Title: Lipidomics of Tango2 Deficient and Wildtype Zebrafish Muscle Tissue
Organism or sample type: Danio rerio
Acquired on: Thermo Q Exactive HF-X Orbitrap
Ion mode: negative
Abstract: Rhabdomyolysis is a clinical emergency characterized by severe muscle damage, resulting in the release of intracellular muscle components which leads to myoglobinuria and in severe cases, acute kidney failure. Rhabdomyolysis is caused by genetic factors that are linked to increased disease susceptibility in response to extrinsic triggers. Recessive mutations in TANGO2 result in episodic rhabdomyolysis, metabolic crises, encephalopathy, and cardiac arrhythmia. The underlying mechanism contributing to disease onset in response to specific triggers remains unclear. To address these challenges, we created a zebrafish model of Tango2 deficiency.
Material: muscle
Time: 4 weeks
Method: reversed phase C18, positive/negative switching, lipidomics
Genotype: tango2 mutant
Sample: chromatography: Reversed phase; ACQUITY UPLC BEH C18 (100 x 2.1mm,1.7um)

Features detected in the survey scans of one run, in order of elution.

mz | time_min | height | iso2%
760.496 | 7.43 | 4.2e5 | -
297.244 | 7.43 | 2.5e5 | -
481.428 | 7.43 | 2.1e5 | -
279.164 | 7.43 | 1.9e5 | -
620.309 | 7.45 | 3.9e5 | -
481.203 | 7.45 | 3.5e5 | -
228.969 | 7.45 | 2.0e5 | -
864.520 | 7.50 | 3.2e5 | -
459.328 | 7.52 | 4.3e5 | -
861.055 | 7.52 | 3.3e5 | -
539.031 | 7.52 | 2.3e5 | -
296.997 | 7.52 | 2.1e5 | -
519.027 | 7.52 | 1.7e5 | -
1566.970 | 7.57 | 2.6e5 | -
283.000 | 7.57 | 2.5e5 | -
361.009 | 7.57 | 2.3e5 | -
248.996 | 7.57 | 2.2e5 | -
336.992 | 7.57 | 2.2e5 | -
393.015 | 7.57 | 1.6e5 | -
861.603 | 7.59 | 2.4e5 | -
264.990 | 7.59 | 2.3e5 | -
320.997 | 7.59 | 2.1e5 | -
242.176 | 7.59 | 2.0e5 | -
365.003 | 7.59 | 2.0e5 | -
870.531 | 7.62 | 6.4e5 | -
416.075 | 7.62 | 3.3e5 | -
810.511 | 7.62 | 3.2e5 | -
217.865 | 7.62 | 2.2e5 | -
209.834 | 7.64 | 2.1e5 | -
444.091 | 7.64 | 1.6e5 | -
479.447 | 7.66 | 3.8e5 | -
794.074 | 7.66 | 3.2e5 | -
379.000 | 7.66 | 1.9e5 | -
229.920 | 7.66 | 1.7e5 | -
204.940 | 7.66 | 1.6e5 | -
242.987 | 7.66 | 1.5e5 | -
521.022 | 7.69 | 2.8e5 | -
395.011 | 7.69 | 2.3e5 | -
215.869 | 7.71 | 6.0e5 | -
207.139 | 7.71 | 4.4e5 | -
878.080 | 7.71 | 2.0e5 | -
558.039 | 7.71 | 1.8e5 | -
219.840 | 7.71 | 1.5e5 | -
409.312 | 7.74 | 4.7e5 | -
535.474 | 7.74 | 1.8e5 | -
244.984 | 7.79 | 1.9e5 | -
669.459 | 7.79 | 1.8e5 | -
207.837 | 7.81 | 6.1e5 | -
786.509 | 7.83 | 5.4e5 | -
460.155 | 7.83 | 3.7e5 | -
501.016 | 7.83 | 2.1e5 | -
612.040 | 7.83 | 2.0e5 | -
509.458 | 7.86 | 4.4e5 | -
332.997 | 7.86 | 2.2e5 | -
297.869 | 7.88 | 3.8e5 | -
1075.077 | 7.91 | 3.1e5 | -
228.989 | 7.91 | 2.1e5 | -
861.608 | 7.93 | 2.3e5 | -
418.072 | 7.95 | 3.8e5 | -
217.865 | 7.95 | 2.4e5 | -
321.211 | 7.95 | 2.3e5 | -
796.517 | 7.95 | 2.1e5 | -
320.996 | 7.98 | 3.1e5 | -
471.024 | 7.98 | 2.5e5 | -
812.502 | 7.98 | 2.0e5 | -
445.011 | 7.98 | 1.8e5 | -
225.798 | 8.00 | 3.2e5 | -
861.056 | 8.00 | 2.5e5 | -
855.505 | 8.00 | 2.5e5 | -
283.000 | 8.00 | 1.8e5 | -
261.892 | 8.02 | 6.1e5 | -
220.984 | 8.02 | 1.4e5 | -
823.075 | 8.05 | 3.5e5 | -
758.478 | 8.05 | 2.5e5 | -
242.986 | 8.05 | 1.4e5 | -
204.989 | 8.07 | 2.1e5 | -
323.012 | 8.07 | 1.9e5 | -
301.689 | 8.09 | 3.3e5 | -
321.814 | 8.09 | 3.2e5 | -
227.795 | 8.09 | 2.6e5 | -
445.109 | 8.09 | 2.0e5 | -
358.994 | 8.09 | 1.6e5 | -
474.286 | 8.09 | 1.5e5 | -
727.286 | 8.12 | 4.8e5 | -
263.890 | 8.12 | 3.8e5 | -
852.485 | 8.12 | 1.8e5 | -
566.444 | 8.14 | 5.5e5 | -
301.673 | 8.14 | 4.7e5 | -
729.284 | 8.14 | 4.6e5 | -
209.834 | 8.14 | 3.1e5 | -
319.817 | 8.14 | 2.8e5 | -
226.971 | 8.14 | 2.1e5 | -
451.038 | 8.14 | 1.8e5 | -
228.969 | 8.16 | 1.7e5 | -
432.124 | 8.19 | 3.0e5 | -
204.940 | 8.19 | 2.2e5 | -
420.991 | 8.21 | 2.7e5 | -
440.997 | 8.23 | 2.6e5 | -
220.845 | 8.23 | 2.1e5 | -
337.205 | 8.23 | 1.9e5 | -
849.552 | 8.26 | 3.1e5 | -
558.175 | 8.26 | 2.8e5 | -
332.113 | 8.26 | 2.6e5 | -
1466.976 | 8.26 | 2.5e5 | -
365.003 | 8.26 | 2.3e5 | -
324.990 | 8.26 | 1.6e5 | -
796.516 | 8.28 | 4.1e5 | -
451.019 | 8.28 | 3.6e5 | -
299.866 | 8.28 | 3.5e5 | -
861.057 | 8.28 | 2.4e5 | -
397.333 | 8.28 | 1.9e5 | -
1039.656 | 8.30 | 3.7e5 | -
855.506 | 8.30 | 3.2e5 | -
736.493 | 8.30 | 3.0e5 | -
796.085 | 8.30 | 2.1e5 | -
248.996 | 8.30 | 2.1e5 | -
217.850 | 8.30 | 1.8e5 | -
791.469 | 8.35 | 7.3e5 | -
1566.971 | 8.37 | 3.0e5 | -
264.991 | 8.37 | 2.5e5 | -
266.987 | 8.37 | 2.2e5 | -
939.553 | 8.39 | 7.3e5 | -
990.552 | 8.39 | 5.7e5 | -
563.506 | 8.39 | 4.8e5 | -
1109.499 | 8.39 | 3.8e5 | -
1666.966 | 8.39 | 2.9e5 | -
245.080 | 8.39 | 2.3e5 | -
991.556 | 8.42 | 6.8e5 | -
218.980 | 8.42 | 5.2e5 | -
355.322 | 8.42 | 4.2e5 | -
772.515 | 8.42 | 3.6e5 | -
974.578 | 8.42 | 3.3e5 | -
332.997 | 8.42 | 2.1e5 | -
226.993 | 8.42 | 1.6e5 | -
242.176 | 8.42 | 1.5e5 | -
901.487 | 8.44 | 3.7e5 | -
367.035 | 8.44 | 3.0e5 | -
701.587 | 8.44 | 2.7e5 | -
434.026 | 8.44 | 2.5e5 | -
838.545 | 8.46 | 5.5e5 | -
792.472 | 8.46 | 4.8e5 | -
481.009 | 8.46 | 2.5e5 | -
738.511 | 8.49 | 5.9e5 | -
902.556 | 8.49 | 3.6e5 | -
668.321 | 8.49 | 3.2e5 | -
1075.078 | 8.49 | 2.4e5 | -
228.989 | 8.49 | 2.2e5 | -
415.018 | 8.49 | 1.8e5 | -
319.000 | 8.51 | 1.5e5 | -
218.915 | 8.53 | 3.5e5 | -
321.814 | 8.53 | 2.7e5 | -
1019.430 | 8.53 | 2.5e5 | -
319.817 | 8.53 | 2.3e5 | -
405.016 | 8.53 | 2.2e5 | -
291.007 | 8.53 | 2.2e5 | -
214.993 | 8.53 | 1.6e5 | -
838.521 | 8.55 | 5.3e5 | -
344.997 | 8.55 | 1.5e5 | -
301.690 | 8.58 | 4.3e5 | -
358.994 | 8.58 | 2.5e5 | -
395.012 | 8.58 | 1.8e5 | -
226.971 | 8.58 | 1.7e5 | -
1089.431 | 8.60 | 6.8e5 | -
577.522 | 8.60 | 6.6e5 | -
823.076 | 8.60 | 3.6e5 | -
970.486 | 8.62 | 7.2e5 | -
863.506 | 8.62 | 6.9e5 | -
948.492 | 8.62 | 6.4e5 | -
1676.040 | 8.62 | 5.4e5 | -
964.471 | 8.62 | 5.0e5 | -
954.513 | 8.62 | 4.2e5 | -
327.233 | 8.62 | 3.9e5 | -
465.432 | 8.62 | 2.5e5 | -
250.994 | 8.62 | 2.5e5 | -
301.671 | 8.65 | 7.2e5 | -
982.445 | 8.65 | 6.3e5 | -
934.439 | 8.65 | 6.1e5 | -
885.519 | 8.65 | 3.2e5 | -
496.104 | 8.65 | 2.5e5 | -
322.994 | 8.65 | 2.4e5 | -
472.138 | 8.67 | 2.7e5 | -
247.000 | 8.67 | 2.4e5 | -
375.007 | 8.67 | 1.8e5 | -
762.601 | 8.69 | 3.3e5 | -
334.994 | 8.69 | 1.8e5 | -
831.507 | 8.71 | 3.2e5 | -
474.135 | 8.71 | 3.0e5 | -
884.509 | 8.71 | 2.5e5 | -
1075.079 | 8.71 | 2.1e5 | -
218.902 | 8.74 | 7.2e5 | -
864.562 | 8.74 | 5.9e5 | -
916.573 | 8.74 | 5.0e5 | -
560.042 | 8.74 | 3.4e5 | -
225.798 | 8.74 | 3.2e5 | -
455.014 | 8.74 | 2.0e5 | -
346.994 | 8.74 | 1.4e5 | -
862.634 | 8.76 | 7.2e5 | -
368.998 | 8.76 | 2.1e5 | -
860.547 | 8.78 | 5.0e5 | -
521.495 | 8.78 | 4.3e5 | -
446.103 | 8.78 | 3.0e5 | -
223.839 | 8.78 | 2.9e5 | -
750.510 | 8.78 | 2.6e5 | -
669.051 | 8.81 | 2.3e5 | -
432.123 | 8.83 | 2.0e5 | -
297.244 | 8.83 | 1.9e5 | -
771.499 | 8.85 | 3.8e5 | -
480.443 | 8.85 | 3.3e5 | -
796.084 | 8.85 | 2.5e5 | -
315.007 | 8.85 | 1.4e5 | -
381.016 | 8.85 | 1.4e5 | -
301.673 | 8.88 | 4.6e5 | -
722.501 | 8.88 | 3.7e5 | -
299.866 | 8.88 | 3.0e5 | -
942.552 | 8.90 | 6.8e5 | -
635.564 | 8.90 | 2.9e5 | -
323.013 | 8.90 | 1.9e5 | -
734.479 | 8.92 | 5.3e5 | -
862.527 | 8.92 | 5.3e5 | -
266.987 | 8.92 | 3.2e5 | -
373.010 | 8.92 | 2.5e5 | -
300.991 | 8.92 | 1.9e5 | -
790.542 | 8.94 | 5.8e5 | -
521.022 | 8.94 | 2.9e5 | -
861.601 | 8.94 | 2.6e5 | -
551.506 | 8.97 | 6.2e5 | -
752.525 | 8.97 | 3.3e5 | -
298.993 | 8.97 | 3.2e5 | -
387.025 | 8.97 | 3.0e5 | -
264.990 | 8.97 | 2.4e5 | -
715.614 | 8.97 | 2.0e5 | -
599.051 | 8.97 | 2.0e5 | -
395.011 | 8.97 | 1.8e5 | -
828.579 | 8.99 | 6.3e5 | -
890.574 | 8.99 | 4.8e5 | -
369.337 | 8.99 | 3.8e5 | -
560.042 | 8.99 | 2.8e5 | -
249.978 | 8.99 | 2.3e5 | -
339.007 | 8.99 | 1.7e5 | -
747.612 | 9.01 | 5.4e5 | -
321.814 | 9.01 | 2.9e5 | -
820.553 | 9.01 | 2.6e5 | -
215.868 | 9.01 | 1.8e5 | -
804.557 | 9.03 | 4.0e5 | -
385.010 | 9.03 | 2.6e5 | -
813.549 | 9.03 | 2.3e5 | -
444.106 | 9.03 | 2.3e5 | -
204.989 | 9.03 | 2.0e5 | -
254.987 | 9.03 | 1.9e5 | -
914.549 | 9.06 | 5.6e5 | -
861.057 | 9.06 | 2.6e5 | -
778.516 | 9.08 | 6.2e5 | -
731.624 | 9.08 | 3.3e5 | -
710.653 | 9.08 | 2.8e5 | -
299.919 | 9.08 | 2.8e5 | -
269.003 | 9.08 | 1.5e5 | -
823.077 | 9.10 | 2.6e5 | -
1175.782 | 9.12 | 4.6e5 | -
411.006 | 9.12 | 3.1e5 | -
501.016 | 9.12 | 3.0e5 | -
279.006 | 9.12 | 2.1e5 | -
367.000 | 9.12 | 1.6e5 | -
973.444 | 9.15 | 5.3e5 | -
301.689 | 9.15 | 4.9e5 | -
762.508 | 9.15 | 4.2e5 | -
871.488 | 9.15 | 3.7e5 | -
845.472 | 9.15 | 3.6e5 | -
481.009 | 9.15 | 3.0e5 | -
439.380 | 9.15 | 2.6e5 | -
461.003 | 9.15 | 2.5e5 | -
710.479 | 9.17 | 5.7e5 | -
539.788 | 9.17 | 3.9e5 | -
283.000 | 9.17 | 2.0e5 | -
816.559 | 9.19 | 6.2e5 | -
232.984 | 9.19 | 1.8e5 | -
803.549 | 9.22 | 4.0e5 | -
332.997 | 9.22 | 2.8e5 | -
465.432 | 9.22 | 2.2e5 | -
322.993 | 9.22 | 2.2e5 | -
858.569 | 9.24 | 7.1e5 | -
906.530 | 9.24 | 4.7e5 | -
1011.481 | 9.24 | 3.4e5 | -
1023.462 | 9.24 | 3.2e5 | -
296.997 | 9.24 | 2.6e5 | -
896.487 | 9.24 | 2.4e5 | -
681.047 | 9.26 | 4.3e5 | -
951.523 | 9.26 | 2.7e5 | -
921.174 | 9.26 | 2.5e5 | -
235.926 | 9.26 | 2.4e5 | -
709.648 | 9.28 | 7.3e5 | -
892.534 | 9.28 | 7.0e5 | -
840.536 | 9.28 | 6.6e5 | -
697.532 | 9.28 | 5.7e5 | -
757.554 | 9.28 | 5.4e5 | -
894.486 | 9.28 | 5.2e5 | -
843.596 | 9.28 | 4.5e5 | -
888.540 | 9.28 | 4.3e5 | -
698.535 | 9.28 | 4.3e5 | -
1024.467 | 9.28 | 4.0e5 | -
867.554 | 9.28 | 3.9e5 | -
837.092 | 9.28 | 2.6e5 | -
305.003 | 9.28 | 2.1e5 | -
551.506 | 9.28 | 2.0e5 | -
720.592 | 9.31 | 6.9e5 | -
1618.091 | 9.31 | 3.9e5 | -
341.003 | 9.31 | 2.8e5 | -
425.364 | 9.31 | 2.7e5 | -
910.557 | 9.31 | 2.0e5 | -
216.989 | 9.33 | 2.7e5 | -
432.124 | 9.33 | 2.5e5 | -
726.641 | 9.33 | 2.5e5 | -
721.589 | 9.35 | 6.1e5 | -
605.553 | 9.35 | 4.7e5 | -
723.501 | 9.35 | 4.5e5 | -
683.611 | 9.35 | 2.5e5 | -
346.994 | 9.35 | 2.0e5 | -
339.007 | 9.35 | 1.8e5 | -
894.549 | 9.37 | 5.8e5 | -
1608.127 | 9.37 | 4.0e5 | -
699.620 | 9.37 | 3.6e5 | -
762.601 | 9.37 | 3.0e5 | -
415.018 | 9.37 | 2.5e5 | -
1013.500 | 9.39 | 5.5e5 | -
488.187 | 9.39 | 4.6e5 | -
471.025 | 9.39 | 3.7e5 | -
501.016 | 9.39 | 3.0e5 | -
623.564 | 9.39 | 3.0e5 | -
1582.110 | 9.39 | 2.9e5 | -
358.994 | 9.39 | 2.6e5 | -
737.583 | 9.39 | 2.3e5 | -
733.554 | 9.42 | 6.7e5 | -
868.538 | 9.42 | 4.0e5 | -
710.654 | 9.42 | 3.7e5 | -
752.525 | 9.42 | 2.9e5 | -
902.594 | 9.44 | 4.4e5 | -
1466.977 | 9.44 | 3.1e5 | -
860.585 | 9.44 | 2.9e5 | -
344.997 | 9.44 | 1.8e5 | -
607.569 | 9.46 | 3.7e5 | -
775.514 | 9.46 | 3.2e5 | -
248.996 | 9.46 | 2.6e5 | -
702.511 | 9.48 | 3.4e5 | -
951.526 | 9.51 | 4.4e5 | -
745.505 | 9.51 | 3.9e5 | -
361.009 | 9.51 | 3.0e5 | -
822.569 | 9.53 | 6.7e5 | -
774.513 | 9.53 | 5.9e5 | -
621.585 | 9.55 | 4.5e5 | -
1365.981 | 9.60 | 4.6e5 | -
969.495 | 9.60 | 4.4e5 | -
431.013 | 9.60 | 4.1e5 | -
228.989 | 9.60 | 3.7e5 | -
245.080 | 9.60 | 3.7e5 | -
460.156 | 9.60 | 3.0e5 | -
320.997 | 9.60 | 2.7e5 | -
1632.120 | 9.60 | 2.6e5 | -
903.582 | 9.62 | 6.5e5 | -
1633.130 | 9.62 | 5.3e5 | -
846.083 | 9.62 | 3.7e5 | -
1708.152 | 9.64 | 6.8e5 | -
715.615 | 9.64 | 5.9e5 | -
1700.138 | 9.64 | 5.0e5 | -
637.580 | 9.64 | 4.2e5 | -
986.542 | 9.64 | 4.1e5 | -
861.545 | 9.64 | 4.0e5 | -
481.010 | 9.64 | 3.6e5 | -
1546.108 | 9.69 | 6.5e5 | -
755.546 | 9.69 | 6.2e5 | -
387.025 | 9.69 | 2.8e5 | -
819.080 | 9.71 | 4.6e5 | -
494.107 | 9.71 | 3.9e5 | -
353.201 | 9.71 | 3.5e5 | -
800.506 | 9.73 | 6.3e5 | -
1572.125 | 9.73 | 4.9e5 | -
218.980 | 9.73 | 3.0e5 | -
829.439 | 9.75 | 7.3e5 | -
903.457 | 9.75 | 6.3e5 | -
882.588 | 9.75 | 5.1e5 | -
842.477 | 9.75 | 5.1e5 | -
216.989 | 9.75 | 2.6e5 | -
935.569 | 9.80 | 6.0e5 | -
846.483 | 9.80 | 5.8e5 | -
681.046 | 9.80 | 2.9e5 | -
975.461 | 9.82 | 6.8e5 | -
847.535 | 9.82 | 5.0e5 | -
709.648 | 9.82 | 4.0e5 | -
228.969 | 9.82 | 3.6e5 | -
327.233 | 9.84 | 6.8e5 | -
862.437 | 9.84 | 6.8e5 | -
436.028 | 9.84 | 3.7e5 | -
677.611 | 9.86 | 5.8e5 | -
207.139 | 9.86 | 5.4e5 | -
1596.101 | 9.86 | 5.3e5 | -
311.169 | 9.86 | 4.0e5 | -
888.065 | 9.86 | 3.9e5 | -
266.152 | 9.86 | 2.7e5 | -
507.479 | 9.86 | 2.3e5 | -
1020.843 | 9.89 | 7.1e5 | -
1024.892 | 9.89 | 6.5e5 | -
1492.100 | 9.89 | 6.2e5 | -
